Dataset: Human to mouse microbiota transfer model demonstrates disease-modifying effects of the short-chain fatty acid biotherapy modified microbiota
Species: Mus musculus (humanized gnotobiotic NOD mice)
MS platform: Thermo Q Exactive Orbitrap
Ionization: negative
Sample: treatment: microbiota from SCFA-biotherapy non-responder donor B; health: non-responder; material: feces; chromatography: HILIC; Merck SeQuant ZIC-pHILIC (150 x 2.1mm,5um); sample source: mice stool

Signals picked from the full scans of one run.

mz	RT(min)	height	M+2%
334.1141	9.90	8.8e5	-
279.0383	9.90	5.2e5	-
381.1659	9.90	3.9e5	-
263.0225	9.90	3.4e5	-
367.1503	9.90	3.1e5	-
545.2337	9.90	3.1e5	-
355.1498	9.90	3.0e5	-
399.1477	9.90	2.8e5	-
147.0449	9.91	1.0e6	-
284.1131	9.91	6.2e5	-
447.1437	9.91	5.6e5	-
284.0533	9.91	4.9e5	-
314.1548	9.91	4.5e5	-
421.1617	9.91	4.4e5	-
249.0071	9.91	4.1e5	-
514.3257	9.91	3.1e5	-
237.0874	9.91	3.0e5	-
259.1182	9.93	1.2e6	-
184.0725	9.93	1.0e6	-
284.0776	9.93	5.6e5	-
493.0985	9.93	4.7e5	-
198.0405	9.93	4.5e5	-
569.1114	9.93	4.3e5	-
835.8713	9.93	3.6e5	-
248.0577	9.93	3.5e5	-
352.1510	9.93	2.7e5	-
240.0876	9.94	1.6e6	-
165.0226	9.94	1.2e6	-
214.0447	9.94	4.8e5	-
397.1605	9.94	3.6e5	-
114.0194	9.94	3.4e5	-
360.1285	9.94	3.1e5	-
446.1408	9.96	2.7e6	-
358.1729	9.96	4.1e5	-
164.0941	9.96	3.7e5	-
399.1406	9.96	3.5e5	-
253.2167	9.96	3.2e5	-
156.0776	9.96	2.7e5	-
275.1014	9.97	1.6e6	-
399.1870	9.97	4.7e5	-
363.1190	9.97	4.3e5	-
424.2080	9.97	3.5e5	-
299.1364	9.97	3.1e5	-
412.1703	9.97	2.9e5	-
192.0665	9.97	2.7e5	-
331.1197	9.97	2.7e5	-
245.1392	9.99	1.9e6	-
310.0951	9.99	1.3e6	-
331.1023	9.99	1.2e6	-
158.0456	9.99	8.5e5	-
181.5719	9.99	3.4e5	-
322.0926	9.99	3.3e5	-
231.1344	9.99	3.1e5	-
418.1341	9.99	3.1e5	-
448.1455	9.99	2.9e5	-
285.1090	10.00	1.5e6	-
202.1026	10.00	6.6e5	-
292.1040	10.00	6.5e5	-
207.0285	10.00	6.2e5	-
215.1034	10.00	4.8e5	-
461.1231	10.00	4.5e5	-
270.0613	10.00	3.7e5	-
423.1616	10.00	3.1e5	-
186.9704	10.00	2.9e5	-
244.0823	10.02	1.9e6	-
198.0770	10.02	1.5e6	-
173.0816	10.02	8.6e5	-
207.0129	10.02	7.5e5	-
122.0659	10.02	6.6e5	-
121.0581	10.02	5.6e5	-
204.9808	10.02	5.3e5	-
336.1084	10.02	4.4e5	-
185.1055	10.02	3.4e5	-
196.9925	10.03	8.7e5	-
265.1191	10.03	8.7e5	-
357.2500	10.03	7.7e5	-
201.1131	10.03	4.1e5	-
380.1528	10.03	3.4e5	-
194.9879	10.03	3.0e5	-
273.0968	10.03	2.8e5	-
228.9785	10.05	2.0e6	-
323.0769	10.05	1.3e6	-
174.0404	10.05	9.1e5	-
223.0820	10.05	6.1e5	-
96.9695	10.05	4.8e5	-
380.0983	10.05	4.2e5	-
257.1140	10.05	3.6e5	-
509.1705	10.05	3.2e5	-
228.0507	10.05	3.2e5	-
232.0281	10.05	3.1e5	-
379.1503	10.06	6.8e5	-
465.1503	10.06	4.3e5	-
278.0901	10.06	4.2e5	-
182.0902	10.06	3.1e5	-
351.1182	10.06	2.8e5	-
236.0781	10.08	2.1e6	-
207.0169	10.08	1.1e6	-
202.0333	10.08	6.6e5	-
381.1294	10.08	4.2e5	-
415.0003	10.08	3.3e5	-
311.1242	10.08	3.0e5	-
430.1342	10.08	2.8e5	-
90.0275	10.08	2.7e5	-
206.9702	10.09	6.4e5	-
432.0568	10.09	4.6e5	-
268.9968	10.09	3.8e5	-
245.0776	10.09	3.6e5	-
193.0720	10.09	3.3e5	-
271.0454	10.09	3.1e5	-
244.1177	10.09	3.0e5	-
129.0555	10.09	2.8e5	-
259.1302	10.09	2.7e5	-
332.0773	10.11	3.0e6	-
410.0756	10.11	2.7e6	-
216.0874	10.11	2.1e6	-
327.1314	10.11	7.7e5	-
350.1349	10.11	3.7e5	-
202.0873	10.12	1.6e6	-
348.1280	10.12	5.6e5	-
268.5603	10.12	4.0e5	-
189.0768	10.12	3.5e5	-
483.2350	10.12	3.5e5	-
739.4944	10.12	3.1e5	-
337.1404	10.12	2.8e5	-
169.0504	10.12	2.8e5	-
460.1923	10.14	3.4e5	-
301.0562	10.14	3.1e5	-
157.0129	10.16	9.7e5	-
149.0716	10.16	6.2e5	-
112.0514	10.16	5.2e5	-
171.0297	10.16	3.9e5	-
273.1339	10.16	3.7e5	-
394.1133	10.16	3.1e5	-
412.1867	10.17	5.2e5	-
305.1151	10.17	4.2e5	-
280.0837	10.17	4.2e5	-
252.0877	10.17	3.5e5	-
222.0993	10.17	2.8e5	-
273.0379	10.19	5.9e5	-
306.0950	10.19	4.6e5	-
299.1231	10.19	3.0e5	-
265.0676	10.20	8.8e5	-
292.0821	10.20	6.6e5	-
339.1152	10.20	5.2e5	-
388.1207	10.20	5.2e5	-
413.1649	10.20	5.0e5	-
136.0401	10.20	4.3e5	-
384.0765	10.20	4.0e5	-
495.1825	10.20	3.9e5	-
353.0868	10.20	3.6e5	-
365.1527	10.20	3.6e5	-
116.0351	10.20	3.2e5	-
237.0405	10.20	3.1e5	-
331.0834	10.20	3.0e5	-
421.1286	10.20	2.9e5	-
122.0246	10.20	2.7e5	-
504.2446	10.22	1.4e6	-
110.0358	10.22	7.7e5	-
273.1816	10.22	4.4e5	-
391.1244	10.22	3.5e5	-
158.0639	10.22	3.5e5	-
399.1785	10.22	3.4e5	-
266.1027	10.22	3.3e5	-
276.0730	10.22	3.3e5	-
150.0558	10.22	3.1e5	-
234.0981	10.22	2.6e5	-
228.0985	10.23	2.5e6	-
376.1144	10.23	4.1e5	-
569.1114	10.23	3.3e5	-
259.0456	10.23	3.2e5	-
130.0507	10.23	2.6e5	-
267.0177	10.25	1.1e6	-
438.1610	10.25	8.9e5	-
147.0661	10.25	6.0e5	-
539.1376	10.25	4.7e5	-
373.1131	10.25	4.4e5	-
195.0661	10.25	4.1e5	-
352.1033	10.25	2.8e5	-
202.0353	10.26	2.0e6	-
176.0464	10.26	6.0e5	-
363.1083	10.26	5.1e5	-
141.0191	10.26	5.0e5	-
273.0796	10.26	4.8e5	-
452.1404	10.26	4.0e5	-
342.1490	10.26	3.4e5	-
422.1924	10.26	3.2e5	-
475.1557	10.26	3.2e5	-
414.1069	10.28	2.1e6	-
241.0824	10.28	7.5e5	-
107.0500	10.28	6.3e5	-
505.2474	10.28	5.5e5	-
87.0084	10.28	4.5e5	-
401.1074	10.28	3.6e5	-
300.1066	10.28	3.3e5	-
328.1015	10.28	3.3e5	-
191.0199	10.28	3.1e5	-
235.0820	10.29	2.5e6	-
202.0406	10.29	2.1e6	-
149.0816	10.29	9.3e5	-
213.0074	10.29	8.1e5	-
